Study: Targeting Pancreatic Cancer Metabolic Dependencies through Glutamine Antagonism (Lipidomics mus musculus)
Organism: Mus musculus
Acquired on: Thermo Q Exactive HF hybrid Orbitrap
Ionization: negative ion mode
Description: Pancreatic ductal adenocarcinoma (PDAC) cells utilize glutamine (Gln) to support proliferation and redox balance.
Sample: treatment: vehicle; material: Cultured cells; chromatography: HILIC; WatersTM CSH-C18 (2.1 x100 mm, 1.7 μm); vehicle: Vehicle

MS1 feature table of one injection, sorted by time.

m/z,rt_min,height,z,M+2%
433.2561,19.34,1.6e4,-,-
425.2764,19.34,1.6e4,-,-
366.2501,19.34,1.6e4,-,-
483.2820,19.34,1.6e4,-,-
409.2812,19.34,1.6e4,-,-
440.2506,19.34,1.6e4,-,-
375.2142,19.34,1.6e4,-,-
468.2819,19.34,1.6e4,-,-
403.2092,19.34,1.6e4,-,-
489.2825,19.34,1.5e4,-,-
369.2134,19.34,1.5e4,-,-
465.2459,19.34,1.5e4,-,-
435.2355,19.34,1.5e4,-,-
384.2036,19.34,1.5e4,-,-
391.2457,19.34,1.5e4,-,-
380.2659,19.34,1.5e4,-,-
444.2610,19.34,1.5e4,-,-
373.2348,19.34,1.5e4,-,-
452.2871,19.34,1.5e4,-,-
353.1823,19.34,1.5e4,-,-
445.2562,19.34,1.5e4,-,-
453.2353,19.34,1.5e4,-,-
414.2142,19.34,1.5e4,-,-
431.2404,19.34,1.5e4,-,-
449.2511,19.34,1.5e4,-,-
437.2507,19.34,1.5e4,-,-
350.2190,19.34,1.5e4,-,-
441.2710,19.34,1.5e4,-,-
419.2405,19.34,1.5e4,-,-
421.2563,19.34,1.5e4,-,-
395.1931,19.34,1.4e4,-,-
418.2818,19.34,1.4e4,-,-
458.2768,19.34,1.4e4,-,-
447.2356,19.34,1.4e4,-,-
352.1982,19.34,1.4e4,-,-
513.2925,19.34,1.4e4,-,-
357.2289,19.34,1.4e4,-,-
427.2555,19.34,1.4e4,-,-
356.1722,19.34,1.4e4,-,-
441.2351,19.34,1.4e4,-,-
447.2717,19.34,1.4e4,-,-
417.2251,19.34,1.4e4,-,-
405.2611,19.34,1.4e4,-,-
506.2975,19.34,1.3e4,-,-
431.2658,19.34,1.3e4,1,-
363.2142,19.34,1.3e4,-,-
493.2775,19.34,1.3e4,-,-
405.2248,19.34,1.3e4,-,-
491.2619,19.34,1.3e4,-,-
410.2040,19.34,1.3e4,-,-
433.2198,19.34,1.3e4,-,-
461.2512,19.34,1.3e4,-,-
353.2088,19.34,1.3e4,-,-
399.2142,19.34,1.3e4,-,-
417.2613,19.34,1.3e4,-,-
485.2615,19.34,1.3e4,-,-
413.2400,19.34,1.3e4,-,-
412.2195,19.34,1.3e4,-,-
490.3029,19.34,1.3e4,-,-
429.2611,19.34,1.3e4,-,-
488.2875,19.34,1.3e4,-,-
428.2298,19.34,1.3e4,-,-
427.2196,19.34,1.3e4,-,-
436.2922,19.34,1.3e4,-,-
426.2352,19.34,1.3e4,-,-
451.2663,19.34,1.3e4,-,-
443.2509,19.34,1.3e4,-,-
382.2451,19.34,1.3e4,-,-
435.2715,19.34,1.2e4,-,-
460.2925,19.34,1.2e4,-,-
384.2397,19.34,1.2e4,-,-
387.2506,19.34,1.2e4,-,-
507.2929,19.34,1.2e4,-,-
451.2303,19.34,1.2e4,-,-
368.2083,19.34,1.2e4,-,-
355.2242,19.34,1.2e4,-,-
470.2612,19.34,1.2e4,-,-
389.1937,19.34,1.2e4,-,-
433.2814,19.34,1.2e4,-,-
361.2602,19.34,1.2e4,-,-
475.2667,19.34,1.2e4,-,-
421.2198,19.34,1.2e4,-,-
459.2719,19.34,1.1e4,-,-
386.1829,19.34,1.1e4,-,-
406.2816,19.34,1.1e4,-,-
477.2824,19.34,1.1e4,-,-
443.2408,19.34,1.1e4,-,-
429.2250,19.34,1.1e4,-,-
386.2554,19.34,1.1e4,-,-
359.1829,19.34,1.1e4,-,-
434.2038,19.34,1.1e4,-,-
473.2512,19.34,1.1e4,-,-
474.2715,19.34,1.1e4,-,-
363.2758,19.34,1.1e4,-,-
437.2146,19.34,1.1e4,-,-
382.2089,19.34,1.1e4,-,-
453.2462,19.34,1.1e4,-,-
449.2869,19.34,1.1e4,-,-
393.2246,19.34,1.1e4,-,-
407.2040,19.34,1.1e4,-,-
456.2458,19.34,1.0e4,-,-
379.2452,19.34,1.0e4,-,-
369.2397,19.34,1.0e4,-,-
428.2659,19.34,1.0e4,-,-
479.2980,19.34,1.0e4,-,-
491.2981,19.34,1.0e4,-,-
473.2874,19.34,1.0e4,-,-
426.1992,19.34,1.0e4,-,-
526.2874,19.34,1.0e4,-,-
401.2664,19.34,9.9e3,-,-
383.1935,19.34,9.7e3,-,-
442.2301,19.34,9.7e3,-,-
465.2820,19.34,9.7e3,-,-
495.2930,19.34,9.7e3,-,-
377.1936,19.34,9.7e3,-,-
429.2354,19.34,9.6e3,-,-
481.2774,19.34,9.5e3,-,-
464.2611,19.34,9.5e3,-,-
427.2456,19.34,9.3e3,-,-
461.2875,19.34,9.2e3,-,-
443.2769,19.34,9.1e3,-,-
521.3087,19.34,9.1e3,-,-
356.2447,19.34,8.7e3,-,-
413.2301,19.34,8.6e3,-,-
351.2394,19.37,4.9e4,-,-
363.2395,19.37,4.7e4,-,-
365.2548,19.37,4.5e4,-,-
351.2030,19.37,4.3e4,-,-
362.2191,19.37,3.6e4,-,-
367.2341,19.37,3.5e4,-,-
353.2186,19.37,3.3e4,-,-
378.2140,19.37,3.0e4,-,-
375.2394,19.37,2.9e4,-,-
390.2505,19.37,2.7e4,-,-
381.2137,19.37,2.5e4,-,-
395.2654,19.37,2.3e4,-,-
425.2403,19.37,2.2e4,-,-
437.2762,19.37,2.2e4,-,-
367.1978,19.37,2.2e4,-,-
352.2345,19.37,2.2e4,-,-
362.1827,19.37,2.1e4,-,-
359.2193,19.37,2.1e4,-,-
397.2448,19.37,2.1e4,-,-
379.2707,19.37,2.1e4,-,-
372.2397,19.37,2.0e4,-,-
462.2717,19.37,2.0e4,-,-
383.2292,19.37,1.7e4,-,-
464.2870,19.37,1.7e4,-,-
410.2400,19.37,1.7e4,-,-
361.1986,19.37,1.6e4,-,-
449.2767,19.37,1.6e4,-,-
396.2244,19.37,1.6e4,-,-
454.2664,19.37,1.6e4,-,-
362.2554,19.37,1.5e4,-,-
359.2445,19.37,1.5e4,-,-
417.2139,19.37,1.5e4,-,-
466.8169,19.37,1.5e4,-,-
391.2090,19.37,1.3e4,-,-
423.2351,19.37,1.3e4,-,-
364.2711,19.37,1.2e4,-,-
407.2404,19.37,1.2e4,-,-
414.2505,19.37,1.0e4,-,-
376.2710,19.37,9.9e3,-,-
430.2817,19.37,9.4e3,-,-
393.2864,19.37,9.4e3,-,-
389.2661,19.37,9.3e3,-,-
357.2400,19.37,9.0e3,-,-
446.2515,19.37,8.3e3,-,-
363.2505,19.37,8.1e3,-,-
409.2193,19.37,7.9e3,-,-
367.1880,19.37,7.6e3,-,-
354.2289,19.37,7.4e3,-,-
398.2553,19.37,7.2e3,-,-
475.3029,19.37,6.8e3,-,-
354.0616,19.39,1.4e4,-,-
420.0280,19.39,7.5e3,-,-
352.1885,19.39,7.3e3,-,-
373.9851,19.39,7.2e3,-,-
371.2555,19.39,6.3e3,-,-
425.0814,19.41,1.9e4,-,-
376.1311,19.41,7.3e3,-,-
362.1153,19.41,6.5e3,-,-
383.1156,19.43,1.0e4,-,-
416.1623,19.43,8.8e3,-,-
369.0999,19.43,8.5e3,-,-
398.1516,19.43,8.1e3,-,-
359.0921,19.43,7.8e3,-,-
355.0971,19.43,6.7e3,-,-
399.1230,19.43,6.2e3,-,-
399.1108,19.43,6.1e3,-,-
356.1047,19.46,1.9e4,-,-
414.1466,19.46,1.2e4,-,-
412.1310,19.46,1.1e4,-,-
427.1419,19.46,1.0e4,-,-
356.0685,19.46,8.6e3,-,-
429.1578,19.46,8.5e3,-,-
411.1469,19.46,8.3e3,-,-
439.1418,19.46,7.7e3,-,-
410.1515,19.46,7.5e3,-,-
376.9463,19.46,7.4e3,-,-
